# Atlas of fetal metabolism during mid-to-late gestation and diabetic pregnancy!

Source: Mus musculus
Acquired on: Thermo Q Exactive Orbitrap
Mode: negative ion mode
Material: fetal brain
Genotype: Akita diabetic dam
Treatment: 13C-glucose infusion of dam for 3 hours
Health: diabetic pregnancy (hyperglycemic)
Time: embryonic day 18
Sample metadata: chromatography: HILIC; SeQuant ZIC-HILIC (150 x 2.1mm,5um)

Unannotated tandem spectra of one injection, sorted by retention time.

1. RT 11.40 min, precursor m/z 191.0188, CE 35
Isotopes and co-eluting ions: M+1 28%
peak_mz:57.0332 h:4;
peak_mz:85.0281 h:34;
peak_mz:86.0314 h:5;
peak_mz:87.0074 h:58;
peak_mz:88.0107 h:5;
peak_mz:111.0074 h:100;
peak_mz:112.0108 h:19;
peak_mz:129.0179 h:14;
peak_mz:191.0187 h:5

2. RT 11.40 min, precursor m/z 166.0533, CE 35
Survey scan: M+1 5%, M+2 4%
peak_mz:60.9917 h:2;
peak_mz:68.9944 h:11;
peak_mz:79.9559 h:36;
peak_mz:80.9638 h:3;
peak_mz:122.0314 h:1;
peak_mz:122.9663 h:5;
peak_mz:140.9766 h:3;
peak_mz:166.0531 h:100

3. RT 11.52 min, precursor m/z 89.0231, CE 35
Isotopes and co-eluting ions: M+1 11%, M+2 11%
peak_mz:56.5744 h:5;
peak_mz:59.0125 h:19;
peak_mz:72.9917 h:6;
peak_mz:74.9894 h:100;
peak_mz:76.3871 h:6

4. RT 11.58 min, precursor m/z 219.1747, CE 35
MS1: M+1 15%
peak_mz:78.9575 h:1;
peak_mz:219.1747 h:100

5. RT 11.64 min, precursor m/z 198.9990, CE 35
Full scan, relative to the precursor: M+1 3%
peak_mz:58.9925 h:23;
peak_mz:68.9943 h:29;
peak_mz:78.9576 h:5;
peak_mz:128.9955 h:100;
peak_mz:146.9863 h:16;
peak_mz:176.9411 h:5

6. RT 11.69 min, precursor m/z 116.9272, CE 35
peak_mz:60.9917 h:9;
peak_mz:72.9684 h:4;
peak_mz:73.0281 h:4;
peak_mz:74.9922 h:2;
peak_mz:90.9698 h:1;
peak_mz:99.9244 h:18;
peak_mz:100.9248 h:1;
peak_mz:116.9272 h:100

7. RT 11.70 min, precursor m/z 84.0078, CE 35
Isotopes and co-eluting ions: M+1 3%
peak_mz:54.1970 h:93;
peak_mz:61.0042 h:100;
peak_mz:68.9484 h:92;
peak_mz:76.4537 h:93

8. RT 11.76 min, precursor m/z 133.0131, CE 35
peak_mz:71.0124 h:56;
peak_mz:72.9917 h:10;
peak_mz:83.9503 h:10;
peak_mz:89.0231 h:10;
peak_mz:90.9700 h:35;
peak_mz:115.0024 h:100;
peak_mz:133.0131 h:42

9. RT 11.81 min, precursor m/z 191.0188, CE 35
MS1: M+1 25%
peak_mz:57.0334 h:5;
peak_mz:71.0127 h:3;
peak_mz:85.0281 h:32;
peak_mz:86.0317 h:4;
peak_mz:87.0074 h:74;
peak_mz:88.0108 h:6;
peak_mz:101.0232 h:3;
peak_mz:111.0074 h:100;
peak_mz:112.0108 h:15;
peak_mz:129.0178 h:9;
peak_mz:191.0181 h:6

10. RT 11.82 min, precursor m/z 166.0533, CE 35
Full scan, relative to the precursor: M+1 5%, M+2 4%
peak_mz:60.9917 h:1;
peak_mz:68.9944 h:11;
peak_mz:79.9560 h:35;
peak_mz:80.9638 h:3;
peak_mz:122.0314 h:1;
peak_mz:122.9661 h:5;
peak_mz:140.9770 h:2;
peak_mz:166.0532 h:100

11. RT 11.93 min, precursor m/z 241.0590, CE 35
peak_mz:74.9922 h:12;
peak_mz:78.9576 h:18;
peak_mz:96.9682 h:59;
peak_mz:111.0547 h:7;
peak_mz:122.8501 h:8;
peak_mz:145.0969 h:100;
peak_mz:176.9412 h:11;
peak_mz:216.9345 h:11

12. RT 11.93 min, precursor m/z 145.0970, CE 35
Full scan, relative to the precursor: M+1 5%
peak_mz:56.9944 h:2;
peak_mz:101.0592 h:1;
peak_mz:102.0545 h:1;
peak_mz:145.0969 h:100

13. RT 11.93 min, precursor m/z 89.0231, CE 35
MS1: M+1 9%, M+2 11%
peak_mz:60.9917 h:2;
peak_mz:67.0681 h:2;
peak_mz:71.0125 h:2;
peak_mz:89.0230 h:100

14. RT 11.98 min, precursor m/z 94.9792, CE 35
peak_mz:76.9686 h:100;
peak_mz:94.9792 h:56

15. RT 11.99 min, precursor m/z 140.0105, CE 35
peak_mz:74.9924 h:64;
peak_mz:78.9577 h:100;
peak_mz:140.0102 h:5

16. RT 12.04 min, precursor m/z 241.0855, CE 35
peak_mz:78.9576 h:13;
peak_mz:96.9682 h:15;
peak_mz:145.0970 h:100;
peak_mz:225.0254 h:3

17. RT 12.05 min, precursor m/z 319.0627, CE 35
peak_mz:145.0969 h:100;
peak_mz:154.9462 h:24;
peak_mz:172.9567 h:20

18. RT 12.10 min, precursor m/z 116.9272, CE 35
peak_mz:60.9917 h:4;
peak_mz:72.9684 h:1;
peak_mz:73.0282 h:2;
peak_mz:74.9924 h:1;
peak_mz:99.9244 h:19;
peak_mz:100.9244 h:1;
peak_mz:116.9272 h:100

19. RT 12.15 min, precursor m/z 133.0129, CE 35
peak_mz:65.8826 h:7;
peak_mz:71.0125 h:43;
peak_mz:90.9700 h:33;
peak_mz:109.0322 h:8;
peak_mz:115.0022 h:100;
peak_mz:115.9195 h:26;
peak_mz:116.0057 h:16;
peak_mz:133.0128 h:43

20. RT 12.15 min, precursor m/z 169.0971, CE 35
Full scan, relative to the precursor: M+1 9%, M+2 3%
peak_mz:53.0187 h:2;
peak_mz:65.9969 h:2;
peak_mz:71.0123 h:10;
peak_mz:78.9576 h:3;
peak_mz:82.0804 h:2;
peak_mz:94.0591 h:2;
peak_mz:110.1328 h:2;
peak_mz:114.8832 h:2;
peak_mz:125.0953 h:3;
peak_mz:169.0971 h:100

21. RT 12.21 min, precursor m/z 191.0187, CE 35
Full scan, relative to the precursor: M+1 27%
peak_mz:57.0332 h:4;
peak_mz:85.0281 h:33;
peak_mz:86.0314 h:4;
peak_mz:87.0074 h:67;
peak_mz:88.0108 h:4;
peak_mz:111.0074 h:100;
peak_mz:112.0108 h:13;
peak_mz:129.0179 h:7;
peak_mz:191.0185 h:8

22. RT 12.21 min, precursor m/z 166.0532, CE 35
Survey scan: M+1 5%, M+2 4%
peak_mz:68.9944 h:11;
peak_mz:79.9559 h:36;
peak_mz:80.9638 h:3;
peak_mz:122.9661 h:3;
peak_mz:166.0531 h:100

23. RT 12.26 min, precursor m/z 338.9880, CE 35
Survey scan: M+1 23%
peak_mz:78.9575 h:53;
peak_mz:96.9682 h:100;
peak_mz:108.9243 h:9;
peak_mz:110.0234 h:9;
peak_mz:138.9781 h:10;
peak_mz:229.8890 h:10;
peak_mz:241.0117 h:17;
peak_mz:272.2864 h:10

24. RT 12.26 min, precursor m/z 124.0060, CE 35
peak_mz:79.9561 h:39;
peak_mz:124.0058 h:100

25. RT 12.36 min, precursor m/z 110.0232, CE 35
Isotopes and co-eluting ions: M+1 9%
peak_mz:50.6632 h:24;
peak_mz:61.3024 h:25;
peak_mz:61.7405 h:25;
peak_mz:62.1024 h:23;
peak_mz:67.0175 h:100;
peak_mz:67.3227 h:25;
peak_mz:71.9261 h:29;
peak_mz:83.0127 h:54;
peak_mz:91.2425 h:53

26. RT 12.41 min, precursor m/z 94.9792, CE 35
peak_mz:76.9686 h:100;
peak_mz:94.9792 h:65

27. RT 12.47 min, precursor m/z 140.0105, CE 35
peak_mz:65.0566 h:4;
peak_mz:74.9923 h:57;
peak_mz:78.0235 h:5;
peak_mz:78.9576 h:100;
peak_mz:140.0107 h:7

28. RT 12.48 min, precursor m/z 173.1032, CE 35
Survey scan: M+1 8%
peak_mz:131.0812 h:100;
peak_mz:132.0849 h:4;
peak_mz:154.9462 h:4;
peak_mz:156.0767 h:3;
peak_mz:173.1032 h:5

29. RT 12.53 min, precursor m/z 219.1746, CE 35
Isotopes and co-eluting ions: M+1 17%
peak_mz:219.0821 h:1;
peak_mz:219.1398 h:1;
peak_mz:219.1747 h:100;
peak_mz:219.2198 h:1;
peak_mz:219.2551 h:1

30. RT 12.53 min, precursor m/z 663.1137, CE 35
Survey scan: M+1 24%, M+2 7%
peak_mz:110.0238 h:5;
peak_mz:111.0075 h:11;
peak_mz:128.0348 h:4;
peak_mz:166.0472 h:14;
peak_mz:168.0267 h:29;
peak_mz:173.0085 h:3;
peak_mz:192.0267 h:9;
peak_mz:194.0426 h:51;
peak_mz:212.0046 h:3;
peak_mz:213.0013 h:7;
peak_mz:220.0217 h:6;
peak_mz:238.0339 h:100;
peak_mz:240.0508 h:4;
peak_mz:324.0256 h:4;
peak_mz:342.0439 h:30
